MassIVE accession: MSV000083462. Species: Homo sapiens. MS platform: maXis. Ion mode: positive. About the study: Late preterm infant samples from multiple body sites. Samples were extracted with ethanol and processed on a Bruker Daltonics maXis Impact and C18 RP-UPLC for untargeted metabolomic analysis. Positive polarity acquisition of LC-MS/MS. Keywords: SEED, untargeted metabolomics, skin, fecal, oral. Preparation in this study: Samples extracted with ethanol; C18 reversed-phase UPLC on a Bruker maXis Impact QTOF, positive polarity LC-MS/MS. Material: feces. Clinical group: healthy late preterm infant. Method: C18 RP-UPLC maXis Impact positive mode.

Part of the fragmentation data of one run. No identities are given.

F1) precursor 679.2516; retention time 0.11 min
# +++ (>30%)
337.1035, 365.1358
# ++ (5-30%)
338.1074, 366.1389
# + (<5%)
337.0202, 339.1100, 365.0497, 367.1440

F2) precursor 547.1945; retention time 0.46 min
# +++ (>30%)
337.1044
# ++ (5-30%)
233.0783, 338.1062
# + (<5%)
105.0348, 233.0443

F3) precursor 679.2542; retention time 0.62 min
# +++ (>30%)
337.1041, 365.1360
# ++ (5-30%)
338.1084, 366.1387
# + (<5%)
243.0981, 339.1126, 365.0471, 367.1457, 391.0930

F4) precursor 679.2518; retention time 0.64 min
# +++ (>30%)
337.1046, 365.1355
# ++ (5-30%)
338.1070, 366.1387
# + (<5%)
339.1113, 365.0715, 367.1425

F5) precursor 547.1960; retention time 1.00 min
# +++ (>30%)
337.1045
# ++ (5-30%)
233.0788, 338.1109
# + (<5%)
215.0228, 339.1095, 399.0708, 407.0634

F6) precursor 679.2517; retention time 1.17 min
# +++ (>30%)
337.1049, 365.1358
# ++ (5-30%)
338.1072, 366.1393
# + (<5%)
339.1129, 365.0422, 367.1431

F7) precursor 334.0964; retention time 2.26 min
# +++ (>30%)
105.0335, 149.0595
# ++ (5-30%)
150.0630
# + (<5%)
106.0378, 151.0610, 160.9898, 179.0041, 197.0087, 215.0220

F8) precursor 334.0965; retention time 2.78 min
# +++ (>30%)
105.0338, 149.0596
# ++ (5-30%)
150.0628, 215.0222
# + (<5%)
106.0353, 167.0228, 178.9987, 197.0123, 216.0273, 267.0539

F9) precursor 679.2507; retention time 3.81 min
# +++ (>30%)
337.1039, 365.1362
# ++ (5-30%)
338.1079, 366.1401
# + (<5%)
339.1129, 367.1446, 407.0611

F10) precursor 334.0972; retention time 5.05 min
# +++ (>30%)
105.0339, 149.0596
# ++ (5-30%)
150.0630, 215.0206
# + (<5%)
95.0505, 106.0366, 149.0112, 151.0648, 160.9894, 178.9995, 197.0115

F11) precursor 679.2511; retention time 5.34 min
# +++ (>30%)
337.1044, 365.1365, 366.1398
# ++ (5-30%)
338.1075
# + (<5%)
337.0450, 338.0728, 367.1448, 391.0816, 407.0599

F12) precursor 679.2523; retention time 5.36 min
# +++ (>30%)
337.1041, 365.1357
# ++ (5-30%)
338.1092, 366.1390
# + (<5%)
339.1176, 365.0710, 367.1429, 391.0909, 399.0782, 407.0542

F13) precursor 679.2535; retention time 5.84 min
# +++ (>30%)
337.1058, 365.1361
# ++ (5-30%)
338.1087, 366.1382
# + (<5%)
149.0616, 215.0248, 243.0938, 339.1076, 367.1388, 391.0861, 408.0590

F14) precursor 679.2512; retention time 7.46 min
# +++ (>30%)
337.1040, 365.1369
# ++ (5-30%)
338.1077, 366.1392
# + (<5%)
337.0219, 365.0167, 367.1404

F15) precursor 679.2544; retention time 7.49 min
# +++ (>30%)
337.1033, 365.1359
# ++ (5-30%)
338.1055, 366.1393
# + (<5%)
149.0606, 337.0323, 367.1358

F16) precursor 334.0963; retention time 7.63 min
# +++ (>30%)
105.0342, 149.0597
# ++ (5-30%)
150.0643, 178.9999, 197.0121, 215.0221
# + (<5%)
95.0457

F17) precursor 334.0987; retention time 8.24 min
# +++ (>30%)
105.0329, 149.0588
# ++ (5-30%)
106.0364, 150.0609, 179.0031

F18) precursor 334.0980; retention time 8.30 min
# +++ (>30%)
105.0344, 149.0601
# ++ (5-30%)
150.0618
# + (<5%)
197.0138

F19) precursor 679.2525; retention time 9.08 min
# +++ (>30%)
337.1048, 365.1361
# ++ (5-30%)
338.1065, 366.1403
# + (<5%)
339.1125, 367.1460

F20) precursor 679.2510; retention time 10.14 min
# +++ (>30%)
337.1056, 365.1356
# ++ (5-30%)
338.1100, 366.1387
# + (<5%)
190.9031, 339.1115, 365.0746, 367.1455, 368.1554

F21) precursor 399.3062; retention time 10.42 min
# +++ (>30%)
399.3078
# + (<5%)
115.9662, 397.2876

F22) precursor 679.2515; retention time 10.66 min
# +++ (>30%)
337.1047, 365.1357
# ++ (5-30%)
338.1046, 366.1366
# + (<5%)
339.1106, 367.1421

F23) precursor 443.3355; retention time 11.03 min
# +++ (>30%)
443.3345
# ++ (5-30%)
179.0693, 259.0297, 287.1018, 289.1244, 315.0984, 333.1031, 345.1701, 389.1702, 441.3213

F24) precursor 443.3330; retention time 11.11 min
# +++ (>30%)
443.3336
# ++ (5-30%)
179.0683, 259.0341, 277.0366, 315.1017, 333.1099, 343.1573, 389.1699, 441.3166

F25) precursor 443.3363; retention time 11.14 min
# +++ (>30%)
443.3339
# ++ (5-30%)
179.0686, 315.0983, 333.1081, 389.1673
# + (<5%)
117.9607, 259.0318, 371.1568

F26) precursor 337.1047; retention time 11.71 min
# +++ (>30%)
337.1047
# ++ (5-30%)
335.1871

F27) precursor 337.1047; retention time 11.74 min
# +++ (>30%)
337.1045
# ++ (5-30%)
335.1403, 335.1809
# + (<5%)
174.9904

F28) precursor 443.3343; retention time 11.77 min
# +++ (>30%)
443.3349
# ++ (5-30%)
115.9618, 117.9632, 179.0669, 259.0347, 315.1004, 333.1038, 343.1649, 353.1849, 389.1671, 441.3264

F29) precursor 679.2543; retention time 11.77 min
# +++ (>30%)
337.1038, 365.1347, 366.1407
# ++ (5-30%)
338.1043
# + (<5%)
367.1407

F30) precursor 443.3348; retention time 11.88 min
# +++ (>30%)
443.3337
# ++ (5-30%)
177.0292, 179.0672, 259.0345, 315.0927, 333.1107, 389.1683
# + (<5%)
343.1635, 390.1672, 441.3222

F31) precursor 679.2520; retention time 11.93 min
# +++ (>30%)
337.1035, 365.1347
# ++ (5-30%)
338.1084, 366.1385
# + (<5%)
339.1126, 367.1483

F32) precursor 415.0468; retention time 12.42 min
# +++ (>30%)
105.0339, 149.0592
# ++ (5-30%)
150.0625, 150.9838, 168.9946, 176.9988, 195.0095, 212.9850, 238.9988, 265.0116, 283.0251
# + (<5%)
194.9783, 230.9951, 266.9132
